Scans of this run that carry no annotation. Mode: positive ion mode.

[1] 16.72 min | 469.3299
355.260:100
373.274:26
356.263:24
381.311:11
417.337:8
467.219:7
105.067:7
337.249:7
431.278:6
319.237:6
397.295:5
297.067:5
374.279:5
414.300:4
382.318:4
107.087:4
309.260:4
357.265:4
145.100:3
295.156:3
415.303:3
396.306:3

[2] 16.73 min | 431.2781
431.278:100
413.298:7
397.303:7
376.284:7
429.271:7
356.259:6
267.181:6
415.281:6
105.066:5
412.173:5
299.233:5
313.255:4
413.178:4
283.205:4
130.060:4
286.209:4
301.234:4
287.216:4
412.283:4
293.202:4
382.132:3
285.176:3

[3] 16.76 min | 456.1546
309.086:100
263.079:57
454.200:25
410.146:20
281.090:19
303.154:18
403.250:18
311.073:17
385.233:16
413.338:16
309.189:15
439.309:15
404.240:15
335.129:15
426.130:15
436.271:15
279.154:14
132.042:13
291.078:13
358.160:13
384.296:13
256.095:13

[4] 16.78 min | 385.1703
383.213:100
341.122:89
365.223:71
369.133:68
130.073:64
348.199:63
315.191:60
350.206:57
337.211:56
293.200:55
282.112:51
294.216:51
368.193:49
157.200:48
270.125:47
119.044:46
341.270:46
356.920:45
94.025:43
105.034:43
350.299:43
305.102:42

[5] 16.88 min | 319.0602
303.126:100
304.032:95
105.063:82
91.054:66
265.177:62
301.212:59
181.074:54
286.073:54
93.065:49
157.082:48
271.113:48
277.218:47
144.082:46
173.126:46
317.188:46
107.064:45
130.075:43
97.060:41
110.061:41
120.087:40
258.103:39
109.056:38

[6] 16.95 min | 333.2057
333.207:100
130.060:30
106.073:22
315.240:15
331.284:15
105.068:14
104.014:13
331.210:13
103.062:13
141.089:12
303.208:12
302.041:12
297.211:12
97.057:10
330.138:10
118.056:10
278.017:10
292.181:10
305.188:10
260.202:10
273.101:9
284.172:9

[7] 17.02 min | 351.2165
349.230:100
310.230:89
299.230:84
105.069:83
292.221:51
256.158:43
305.229:42
278.073:42
315.237:41
323.139:41
322.153:39
286.176:37
107.042:36
108.096:36
121.025:36
132.087:36
134.054:34
93.047:33
335.276:33
98.064:32
332.194:32
334.073:31

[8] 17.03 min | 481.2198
479.290:100
105.033:70
337.238:60
417.340:57
312.091:57
361.176:55
429.289:54
130.061:52
310.127:49
463.171:44
362.179:42
355.118:40
269.130:39
405.198:38
155.072:37
319.105:37
98.059:36
101.038:35
463.274:35
287.216:34
348.057:34
464.248:34

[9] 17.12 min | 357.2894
339.266:100
107.080:46
105.067:43
321.250:40
340.264:40
355.273:30
322.255:21
338.281:20
340.175:18
109.097:18
297.250:17
319.242:16
275.219:14
355.163:14
126.085:13
131.043:12
274.208:12
145.106:12
287.130:11
330.118:11
95.080:11
301.214:11

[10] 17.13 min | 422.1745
422.178:100
309.089:80
263.079:48
291.079:37
376.171:27
404.166:18
371.248:18
310.090:13
264.079:12
282.085:12
292.069:9
357.240:8
281.094:7
281.155:7
325.213:7
350.191:6
110.064:6
420.200:6
355.242:6
333.137:6
356.300:5
362.675:5

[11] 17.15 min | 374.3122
356.295:100
357.296:32
339.267:24
321.257:19
355.265:16
105.068:14
340.268:8
107.087:8
358.302:5
274.213:5
91.047:5
133.100:5
322.252:4
109.098:4
355.145:3
95.089:3

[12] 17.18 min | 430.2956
412.287:100
369.232:50
428.220:39
381.177:34
313.079:34
286.190:31
374.734:29
105.062:28
286.273:26
385.318:26
411.259:26
91.049:25
110.105:25
159.068:25
355.243:25
414.263:25
298.143:24
387.272:24
100.075:23
377.284:23
103.050:22
133.082:22

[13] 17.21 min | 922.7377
475.340:100
473.318:65
907.721:64
382.316:44
472.385:39
381.319:35
471.388:31
470.387:31
383.324:25
401.332:24
364.305:22
418.336:21
365.302:19
906.704:14
400.321:14
417.340:14
454.361:13
473.161:12
109.099:11
399.322:11
474.205:10
908.722:9

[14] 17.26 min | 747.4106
295.059:100
414.299:91
399.323:55
381.315:50
144.043:42
450.327:40
417.340:35
415.304:33
432.314:32
451.328:30
433.310:22
382.318:19
296.064:16
317.040:16
363.300:16
400.335:13
339.261:13
401.301:11
271.200:10
452.322:9
295.182:9
472.300:8

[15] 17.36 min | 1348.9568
414.301:100
899.634:88
450.321:87
432.311:66
900.639:49
415.304:30
451.326:26
897.620:22
433.313:20
898.621:17
901.643:15
430.296:10
448.307:7
416.306:6
902.660:5
431.302:5
452.328:5

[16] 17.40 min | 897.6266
450.322:100
414.302:66
451.325:47
448.309:36
415.301:31
432.312:30
430.293:19
339.267:14
433.311:12
452.329:10
337.251:7
449.307:7
321.260:7
340.274:7
412.288:6
355.265:6
416.306:4
431.299:4
465.330:4
322.264:4

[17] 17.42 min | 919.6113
472.303:100
473.307:34
470.291:21
471.289:13
474.310:5

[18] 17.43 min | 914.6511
470.286:100
450.316:32
414.300:23
471.291:16
415.306:10
900.636:9
430.296:8
451.325:8
448.306:8
899.631:7
449.308:7
339.264:5
465.346:5
431.301:3
432.308:3

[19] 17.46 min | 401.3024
383.293:100
384.293:17
105.068:13
273.193:13
399.326:9
365.285:7
91.051:6
301.226:5
107.083:4
381.313:4
399.183:4
274.189:4
257.179:3
382.311:3
95.081:3
121.057:3
293.209:3
130.066:3
363.297:3

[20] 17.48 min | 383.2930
383.296:100
105.071:18
293.215:18
271.142:18
301.222:16
115.055:15
364.313:14
363.306:14
109.090:13
289.211:12
329.161:11
381.286:11
169.140:11
331.217:11
267.171:10
347.172:10
365.292:10
381.196:9
145.099:9
277.196:9
306.223:9
307.137:9

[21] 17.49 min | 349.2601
295.158:100
303.119:96
105.065:95
130.063:77
106.059:75
111.102:75
347.156:75
321.113:67
101.039:66
272.167:66
103.054:60
128.055:60
91.047:59
333.235:59
102.084:58
131.086:56
313.170:56
329.232:56
116.052:53
297.182:53
108.087:51
144.056:51

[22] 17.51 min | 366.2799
349.271:100
115.076:70
131.065:49
157.120:45
268.136:31
302.150:30
289.139:29
303.173:28
207.141:27
117.080:27
94.031:26
346.163:26
158.134:25
175.132:25
278.155:25
114.156:24
262.206:24
315.204:24
143.077:22
279.081:22
118.067:21
138.125:21

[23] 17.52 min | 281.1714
255.098:100
266.099:62
101.057:57
111.040:55
91.052:51
256.089:50
95.083:49
107.092:49
121.024:48
99.036:44
103.051:43
105.068:40
265.203:40
279.107:37
105.026:35
108.078:29
279.197:29
253.833:22
263.161:20
108.136:13
262.960:10

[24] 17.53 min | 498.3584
301.232:100
302.243:26
105.067:25
276.203:24
117.060:22
422.124:20
496.348:17
154.069:17
433.296:17
347.190:16
111.052:15
122.096:15
290.113:14
348.070:14
424.205:14
304.097:14
342.177:14
361.152:14
376.038:14
462.268:14
337.189:14
346.142:13

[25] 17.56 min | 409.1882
266.130:100
372.287:28
294.126:26
355.266:18
267.131:15
373.295:14
167.064:11
295.123:10
279.225:8
337.253:8
389.266:7
354.271:7
356.280:7
391.207:6
407.275:6
371.253:5
100.070:5
268.142:4
357.194:4
105.078:4
107.086:4
109.119:3

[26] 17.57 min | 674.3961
385.249:100
386.266:33
477.293:19
383.231:19
537.212:17
672.376:16
368.158:15
478.298:14
333.200:13
345.200:11
421.180:11
427.301:11
388.167:11
403.258:11
355.255:11
261.122:11
307.108:11
331.188:10
487.426:10
260.135:10
350.184:10
289.133:10

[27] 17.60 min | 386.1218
340.110:100
272.051:51
144.049:24
341.117:24
116.046:19
112.009:16
273.055:12
350.212:12
351.308:10
145.066:9
368.334:9
303.183:8
371.166:8
255.019:7
325.217:7
384.149:7
107.052:6
299.218:6
322.110:6
97.019:6
129.993:6
140.055:6

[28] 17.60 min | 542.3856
411.200:100
99.078:95
542.378:76
355.253:71
287.110:69
357.275:69
300.121:67
292.041:63
292.166:62
366.245:60
338.242:59
540.268:57
346.212:54
366.154:54
374.294:54
468.341:54
333.192:53
409.090:51
497.216:51
526.362:51
271.052:50
447.275:50

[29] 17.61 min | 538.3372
355.262:100
373.274:31
356.267:26
485.288:20
337.249:9
133.101:8
323.141:7
392.313:7
520.229:7
319.229:7
119.090:6
291.073:6
348.154:6
313.149:6
353.271:6
413.209:5
428.181:5
333.126:5
146.018:5
468.361:5
389.278:5
331.163:5

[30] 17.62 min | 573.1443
402.104:100
356.294:26
403.104:20
293.166:19
144.042:15
420.161:14
311.251:13
373.275:13
519.287:12
186.056:11
397.199:11
122.015:10
264.120:10
265.191:10
95.025:10
404.092:10
284.055:9
327.140:9
546.155:9
142.062:9
324.272:9
269.182:9

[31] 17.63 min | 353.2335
100.072:100
295.223:99
281.217:84
119.086:79
351.152:76
351.275:74
339.265:69
321.275:67
102.083:61
287.202:61
299.168:59
334.207:56
301.204:55
91.042:53
109.099:53
131.078:52
274.104:48
337.146:48
287.113:47
97.018:46
130.152:46
123.054:45

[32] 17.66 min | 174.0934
115.051:100
143.075:16
102.050:11
117.077:11
90.038:10
91.052:8
77.033:8
144.096:8
103.052:7
113.026:6
89.031:6
102.104:4
127.054:3

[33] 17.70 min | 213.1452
122.083:100
121.075:85
107.059:17
96.065:11
95.057:11
115.055:10
94.062:8
123.086:8
213.144:5

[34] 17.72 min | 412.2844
412.285:100
375.292:2
374.303:2
357.260:1
340.244:1
395.290:1
280.126:1
289.074:1
119.086:1
410.109:1
295.107:1
326.199:1
95.042:1
133.052:1
296.121:1
91.055:1
310.140:1
275.166:1
312.136:1
297.076:1
395.106:1
290.074:1

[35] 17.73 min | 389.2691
372.290:100
355.267:90
337.253:79
354.278:57
373.292:25
356.274:25
338.256:19
319.243:11
105.069:10
373.186:9
107.084:8
119.085:6
109.100:6
131.085:4
320.245:4
339.267:4
100.071:3
121.099:3

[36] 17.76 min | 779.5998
390.301:100
372.292:47
391.304:38
337.253:38
355.266:32
354.279:20
779.592:20
373.292:19
392.311:16
356.276:15
338.255:12
412.275:6
319.242:6
374.302:4
285.223:3

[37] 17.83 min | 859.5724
708.477:100
412.283:83
709.472:56
443.224:48
455.281:37
368.250:33
472.219:32
651.564:31
710.505:30
431.172:27
413.262:26
481.344:26
581.342:24
455.049:22
480.792:22
490.510:20
342.131:20
471.156:20
421.219:20
334.063:19
672.399:19
383.253:19

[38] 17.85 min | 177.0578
104.056:100
149.018:99
105.073:50
116.051:47
91.049:44
117.071:41
100.077:37
136.027:17
133.930:8
132.075:6

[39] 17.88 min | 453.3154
409.338:100
419.256:87
130.063:84
417.223:71
407.322:64
415.312:64
416.208:58
295.096:57
436.081:56
268.160:55
308.175:54
416.328:52
276.113:49
106.061:48
311.247:48
275.119:47
100.074:44
125.084:44
269.161:43
333.255:42
105.061:41
144.050:41

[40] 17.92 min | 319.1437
130.065:100
303.224:11
317.119:10
319.148:9
271.136:8
303.148:7
171.128:7
113.051:6
129.095:6
265.177:6
103.061:6
108.086:5
275.119:5
105.071:5
107.062:5
283.200:5
110.104:5
101.051:5
259.148:5
278.181:5
256.189:5
266.183:5

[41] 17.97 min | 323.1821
323.183:100
279.197:16
280.197:13
305.217:10
271.202:6
276.127:6
289.206:5
306.221:5
311.161:4
321.190:4
303.242:4
287.206:3
275.204:3
263.102:3
266.068:3
95.083:3
120.040:3
300.088:3
144.079:3
151.084:3
91.046:3
136.047:3

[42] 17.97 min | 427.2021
355.266:100
268.138:68
130.063:59
296.146:57
373.286:43
425.203:43
425.296:42
266.118:39
356.273:35
297.146:33
409.179:33
411.256:32
119.082:26
390.243:26
106.063:23
117.066:23
116.068:21
285.156:21
379.259:20
407.254:20
295.101:19
394.438:19

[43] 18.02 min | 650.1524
323.185:100
650.160:91
597.374:75
335.215:56
309.160:53
353.230:50
337.213:48
307.203:44
301.125:40
314.162:39
357.191:38
635.320:38
606.189:37
647.371:37
270.111:35
428.290:35
629.458:35
325.242:33
485.416:33
268.231:32
317.101:31
383.147:31

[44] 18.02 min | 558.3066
558.307:100
540.292:7
539.288:6
541.309:6
291.216:3
556.410:3
347.144:2
395.236:2
367.194:2
285.205:2
428.261:2
525.264:2
556.254:2
405.142:2
105.063:2
523.327:2
283.092:2
414.295:2
106.089:2
332.135:2
125.093:2
268.182:2

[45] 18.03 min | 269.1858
105.070:100
113.058:57
121.116:37
267.100:34
141.065:29
111.076:29
128.040:28
81.922:27
124.015:26
109.059:25
108.040:23
95.080:21
135.086:18
152.109:13
127.852:13
146.053:11
145.925:7
70.936:4

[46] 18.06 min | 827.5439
710.465:100
708.435:89
369.267:79
609.411:60
461.281:58
610.399:58
427.337:58
453.291:56
130.038:55
368.238:55
399.143:55
398.183:54
561.256:49
265.158:48
117.078:47
709.571:47
314.081:46
404.242:46
353.209:45
386.208:45
287.120:44
484.226:44

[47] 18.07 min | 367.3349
367.338:100
349.321:24
350.327:11
144.072:7
313.233:7
352.271:7
322.119:5
365.232:5
116.060:4
347.147:4
321.098:4
289.142:4
297.213:4
112.070:4
129.068:4
288.027:4
330.197:4
100.075:4
147.086:4
281.172:4
97.058:4
291.081:4

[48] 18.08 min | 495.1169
324.085:100
144.045:58
145.045:15
326.085:8
325.076:6
104.013:5
116.047:5
247.062:4
478.299:4
427.311:4
443.320:4
376.242:4
249.066:4
130.051:3
287.178:3
467.121:3
389.095:3
450.301:3

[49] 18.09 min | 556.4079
540.287:100
117.091:89
441.337:69
539.320:65
120.078:61
115.074:57
460.228:44
130.072:40
291.225:38
297.230:38
554.204:38
352.105:37
554.314:37
333.177:37
368.118:37
281.142:36
407.279:34
338.114:33
483.302:33
405.315:32
429.109:31
305.148:30

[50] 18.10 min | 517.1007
517.096:100
288.088:5
481.307:2
269.188:2
467.261:2
116.053:2
504.585:2
497.288:2
355.289:2
363.105:2
270.083:2
362.172:2
412.270:2
514.318:2
306.110:1
360.117:1
372.023:1
515.109:1
515.509:1
144.072:1
420.283:1
156.089:1

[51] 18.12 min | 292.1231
130.062:100
103.048:27
104.067:22
105.067:20
122.094:18
107.087:17
219.089:17
126.084:16
118.083:16
276.122:16
125.011:15
138.082:15
273.119:15
274.160:15
97.065:13
129.052:13
134.058:13
277.101:11
278.045:11
98.990:10
117.065:8
131.080:6

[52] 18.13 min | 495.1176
144.045:100
324.084:78
116.049:18
326.079:10
325.089:10
145.048:8
495.123:5
247.054:4
148.020:3

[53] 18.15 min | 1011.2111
517.098:100
518.101:41
519.094:22
520.108:4

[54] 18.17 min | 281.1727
281.169:100
91.048:48
279.098:40
264.126:39
105.072:34
252.102:31
121.104:27
95.084:25
117.067:25
255.090:23
212.053:21
107.048:20
111.093:20
265.168:20
268.094:20
100.066:20
130.031:19
181.078:18
122.097:17
97.114:17
122.045:17
183.108:15

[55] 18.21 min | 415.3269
397.304:100
413.284:85
302.102:65
130.068:40
269.187:36
97.060:32
357.277:23
398.306:21
355.192:20
155.054:19
285.196:19
276.119:18
121.090:18
255.072:17
118.074:16
296.221:16
399.190:16
109.104:16
326.211:16
368.242:16
277.302:15
347.182:15

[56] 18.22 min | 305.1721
305.173:100
105.073:48
287.096:42
264.184:39
287.212:37
286.188:35
289.186:34
141.115:29
248.093:29
116.049:28
303.066:27
271.199:25
251.124:24
109.026:23
119.054:23
131.064:23
303.279:22
103.050:21
118.078:21
109.106:20
272.103:20
262.132:20

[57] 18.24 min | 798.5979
408.309:100
391.285:100
355.263:66
392.289:48
409.309:48
373.274:38
356.267:33
337.253:24
374.278:18
357.279:13
338.260:13
410.309:12
375.292:7
319.236:5
393.287:4

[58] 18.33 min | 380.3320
380.332:100
98.094:12
364.295:2
99.096:1
105.069:1
378.301:1
107.083:1
109.098:1
126.129:1

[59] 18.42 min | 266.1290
105.062:100
167.061:49
95.077:46
119.088:41
140.062:32
123.090:27
107.094:22
133.107:21
249.178:18
264.073:17
204.082:7
110.083:4

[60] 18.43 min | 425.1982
130.065:100
296.140:79
425.195:35
297.142:17
371.259:13
131.069:12
268.151:9
271.127:9
355.260:8
389.270:8
294.119:7
105.067:7
144.077:6
353.252:5
103.051:5
373.265:4
409.292:3
171.090:3
372.289:3
356.264:3
118.066:3

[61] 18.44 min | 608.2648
608.261:100
130.066:11
296.140:6
297.138:5
318.123:5
605.386:5
279.143:4
395.258:4
447.175:4
336.129:4
307.111:3
312.141:3
365.127:3
316.181:3
323.217:3
375.162:3
449.194:3
277.155:3
309.231:3
451.268:3
482.795:3
477.202:3

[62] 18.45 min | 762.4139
451.281:100
452.286:36
411.289:20
335.210:9
312.131:8
333.200:6
412.290:6
266.125:5
336.230:4
453.306:4
413.282:4
313.143:3
334.144:3

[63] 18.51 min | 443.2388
443.243:100
411.284:49
441.299:25
281.132:17
107.099:15
407.286:14
424.178:13
344.262:13
389.236:12
371.264:11
397.143:11
426.273:10
289.102:9
252.023:9
283.257:9
319.242:9
332.175:9
111.086:9
341.120:9
398.032:9
428.226:9
297.110:9

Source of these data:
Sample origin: Bacteria (unidentified marine isolate)
Acquired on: micrOTOF-Q II
Insecticidal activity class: C
Material: bacterial culture extract
Extract: ethyl acetate
Medium: A1 liquid medium
Method: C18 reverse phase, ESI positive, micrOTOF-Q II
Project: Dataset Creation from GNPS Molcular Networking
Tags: Marine, Bacteria
